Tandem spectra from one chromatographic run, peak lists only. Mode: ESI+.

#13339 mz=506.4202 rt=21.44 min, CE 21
115.9860 | 0.65 / 116.1069 | 1.00 /
139.8414 | 0.73 / 248.0550 | 0.66 /
303.9859 | 0.70 / 398.2094 | 0.69 /
413.4213 | 0.67

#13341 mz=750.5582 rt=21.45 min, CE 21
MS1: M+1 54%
88.1120 | 1.00 / 750.5578 | 0.57

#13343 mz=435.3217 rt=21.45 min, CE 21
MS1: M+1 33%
71.0878 | 0.33 / 270.1631 | 0.34 /
324.2853 | 0.31 / 435.3258 | 1.00

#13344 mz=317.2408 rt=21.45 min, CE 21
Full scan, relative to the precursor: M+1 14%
102.1277 | 1.00 / 104.8660 | 0.08 /
110.0940 | 0.07 / 168.2140 | 0.09 /
181.9847 | 0.09 / 234.1371 | 0.09

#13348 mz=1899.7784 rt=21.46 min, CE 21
164.6184 | 0.79 / 176.7902 | 0.81 /
176.9026 | 0.72 / 210.1106 | 0.78 /
319.6515 | 0.82 / 351.4741 | 0.95 /
509.8888 | 0.83 / 808.0336 | 0.82 /
858.7030 | 0.76 / 1015.6923 | 0.90 /
1712.4122 | 1.00

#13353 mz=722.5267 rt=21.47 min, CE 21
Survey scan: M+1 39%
276.0775 | 0.02 / 313.2280 | 0.03 /
495.2654 | 0.09 / 551.3275 | 0.19 /
607.3909 | 0.29 / 663.4536 | 0.33 /
722.5267 | 1.00

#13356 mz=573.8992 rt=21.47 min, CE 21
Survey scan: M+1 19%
62.3443 | 0.93 / 65.4026 | 0.86 /
65.6110 | 0.84 / 70.3660 | 0.76 /
77.5054 | 0.76 / 93.4001 | 0.87 /
99.3476 | 0.85 / 102.1278 | 1.00 /
129.7145 | 0.75 / 139.7928 | 0.80 /
194.5034 | 0.83 / 259.6503 | 0.91 /
475.7560 | 0.96 / 567.2319 | 0.89

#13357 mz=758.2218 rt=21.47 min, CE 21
149.0454 | 0.10 / 203.0851 | 0.16 /
221.0843 | 0.08 / 225.0427 | 0.04 /
239.0951 | 0.08 / 281.0511 | 0.13 /
299.0618 | 0.32 / 301.9244 | 0.03 /
319.1274 | 0.03 / 341.0182 | 0.12 /
355.0705 | 0.11 / 359.0284 | 0.15 /
415.0363 | 0.21 / 429.0894 | 0.13 /
465.9803 | 0.04 / 503.1082 | 0.07 /
758.2217 | 1.00

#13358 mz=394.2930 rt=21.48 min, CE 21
50.0272 | 0.43 / 60.8989 | 0.34 /
70.9171 | 0.40 / 104.0188 | 0.43 /
142.1317 | 0.38 / 149.0232 | 0.41 /
150.0266 | 0.64 / 167.8192 | 0.40 /
209.1174 | 1.00 / 213.9838 | 0.45 /
229.1777 | 0.39 / 334.9286 | 0.38

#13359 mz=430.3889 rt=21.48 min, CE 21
53.0433 | 0.07 / 60.0809 | 0.21 /
64.9775 | 0.10 / 77.0336 | 0.08 /
77.9244 | 0.09 / 158.9642 | 1.00 /
360.0282 | 0.09 / 430.3884 | 0.13

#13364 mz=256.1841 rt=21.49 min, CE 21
125.1072 | 0.01 / 194.0092 | 0.04 /
256.1839 | 1.00

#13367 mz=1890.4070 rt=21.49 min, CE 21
169.1844 | 0.86 / 237.9487 | 0.85 /
283.9125 | 0.87 / 307.2285 | 0.78 /
357.9827 | 0.88 / 400.8067 | 0.79 /
440.0387 | 0.84 / 492.0526 | 0.88 /
611.6270 | 0.87 / 700.1024 | 0.90 /
833.9017 | 0.99 / 902.2767 | 1.00

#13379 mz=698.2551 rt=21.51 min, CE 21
101.0876 | 0.26 / 102.1277 | 0.29 /
103.9357 | 0.24 / 221.0844 | 0.57 /
225.0420 | 0.22 / 295.1031 | 0.49 /
369.1224 | 0.47 / 383.1103 | 0.22 /
405.7808 | 0.25 / 538.4643 | 0.22 /
566.7322 | 0.26 / 619.9959 | 0.23 /
698.2529 | 1.00

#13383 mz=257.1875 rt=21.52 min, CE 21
99.8855 | 0.01 / 195.0126 | 0.03 /
196.0064 | 0.01 / 257.1875 | 1.00

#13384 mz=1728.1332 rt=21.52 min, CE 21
199.4030 | 0.80 / 250.8723 | 0.79 /
256.8633 | 0.91 / 264.2420 | 0.93 /
271.9528 | 0.86 / 395.6445 | 0.89 /
1088.6569 | 0.99 / 1215.7534 | 0.89 /
1451.9592 | 0.97 / 1540.0560 | 1.00

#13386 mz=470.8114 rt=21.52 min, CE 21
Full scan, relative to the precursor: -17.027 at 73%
162.0131 | 0.40 / 162.1357 | 0.36 /
215.2680 | 0.39 / 282.9055 | 0.38 /
323.2560 | 0.37 / 334.9937 | 0.37 /
363.7892 | 0.92 / 368.2887 | 0.36 /
369.9790 | 0.38 / 381.8017 | 0.62 /
383.7184 | 0.36 / 408.7883 | 1.00 /
422.8856 | 0.36

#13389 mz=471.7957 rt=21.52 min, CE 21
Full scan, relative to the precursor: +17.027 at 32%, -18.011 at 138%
60.0341 | 0.57 / 102.1278 | 1.00 /
192.8318 | 0.55 / 301.8859 | 0.55 /
378.0516 | 0.54

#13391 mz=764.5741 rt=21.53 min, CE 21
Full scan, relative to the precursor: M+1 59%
102.1276 | 1.00 / 764.5738 | 0.36

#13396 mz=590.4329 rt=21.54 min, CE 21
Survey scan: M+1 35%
102.1277 | 1.00 / 201.9467 | 0.15 /
330.8455 | 0.40 / 438.0830 | 0.13 /
576.2855 | 0.13 / 590.4295 | 0.18

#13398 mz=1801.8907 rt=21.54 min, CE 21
462.1639 | 0.87 / 641.4724 | 0.87 /
650.7904 | 0.81 / 663.6973 | 0.90 /
1053.8890 | 0.86 / 1058.9609 | 0.99 /
1404.3176 | 0.85 / 1561.6427 | 0.97 /
1743.3076 | 1.00

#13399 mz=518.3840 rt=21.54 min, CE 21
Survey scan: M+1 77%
66.0169 | 0.27 / 88.9035 | 0.25 /
94.0183 | 0.26 / 128.1070 | 1.00 /
181.8598 | 0.31 / 194.9275 | 0.24 /
196.9275 | 0.32 / 207.8601 | 0.26 /
241.8306 | 0.31 / 488.1659 | 0.32 /
518.3848 | 0.25

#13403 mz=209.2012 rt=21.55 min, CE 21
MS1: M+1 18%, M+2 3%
149.0233 | 0.04 / 167.0340 | 0.01 /
209.2010 | 1.00

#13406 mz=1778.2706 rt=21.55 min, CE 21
211.2710 | 0.82 / 223.3446 | 0.74 /
252.9076 | 0.74 / 436.7977 | 0.93 /
752.7650 | 0.94 / 1315.5045 | 0.86 /
1531.6741 | 0.87 / 1558.5443 | 1.00

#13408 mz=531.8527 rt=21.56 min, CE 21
102.1276 | 0.35 / 103.1262 | 0.31 /
142.1228 | 1.00 / 148.9963 | 0.30 /
311.8787 | 0.34 / 338.0117 | 0.30 /
412.8398 | 0.31 / 454.3513 | 0.36 /
489.4182 | 0.31

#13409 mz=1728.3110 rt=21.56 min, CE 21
154.7643 | 0.86 / 154.7845 | 1.00 /
174.6035 | 0.80 / 228.6388 | 0.87 /
233.0670 | 0.88 / 256.3273 | 0.95 /
397.2101 | 0.83 / 418.6833 | 0.84 /
427.4594 | 0.82 / 639.6428 | 0.80 /
729.6871 | 1.00 / 991.3495 | 0.93 /
1337.0177 | 0.84

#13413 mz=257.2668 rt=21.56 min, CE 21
97.9965 | 0.01 / 109.9274 | 0.01 /
195.0120 | 0.02 / 203.0851 | 0.03 /
208.9454 | 0.01 / 210.1800 | 0.01 /
257.2669 | 1.00

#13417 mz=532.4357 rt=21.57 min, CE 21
57.0789 | 0.22 / 66.9549 | 0.19 /
105.9859 | 0.22 / 142.1228 | 1.00 /
191.1918 | 0.21 / 237.8876 | 0.20 /
334.9502 | 0.19 / 405.1993 | 0.21 /
406.8411 | 0.26 / 444.0865 | 0.21

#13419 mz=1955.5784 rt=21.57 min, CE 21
202.0888 | 1.00 / 267.8696 | 0.61 /
297.2177 | 0.56 / 396.2553 | 0.57 /
443.7806 | 0.56 / 704.0931 | 0.60 /
749.1995 | 0.51 / 1436.2957 | 0.82

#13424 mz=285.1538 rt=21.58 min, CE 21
61.0457 | 0.07 / 92.8773 | 0.07 /
116.9661 | 0.30 / 159.0130 | 0.57 /
173.7879 | 0.07 / 199.0437 | 0.06 /
201.0604 | 0.50 / 241.0912 | 0.18 /
243.0918 | 0.10 / 243.1067 | 0.63 /
285.1537 | 1.00

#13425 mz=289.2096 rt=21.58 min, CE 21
60.0008 | 0.12 / 60.9438 | 0.10 /
88.1120 | 1.00 / 182.9868 | 0.10 /
252.0434 | 0.11 / 252.0596 | 0.12

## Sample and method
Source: Homo sapiens; human cytomegalovirus
Instrument: Thermo Orbitrap Exploris 240
Study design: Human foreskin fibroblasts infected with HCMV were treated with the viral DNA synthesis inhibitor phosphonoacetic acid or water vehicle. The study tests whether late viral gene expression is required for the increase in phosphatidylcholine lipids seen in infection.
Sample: time: 72 hours post infection; strain: primary human foreskin fibroblasts (HFF); method: positive mode, reversed phase C18; material: cultured primary fibroblast cells; dose: 100 ug/mL; treatment: HCMV infection with phosphonoacetic acid
Title: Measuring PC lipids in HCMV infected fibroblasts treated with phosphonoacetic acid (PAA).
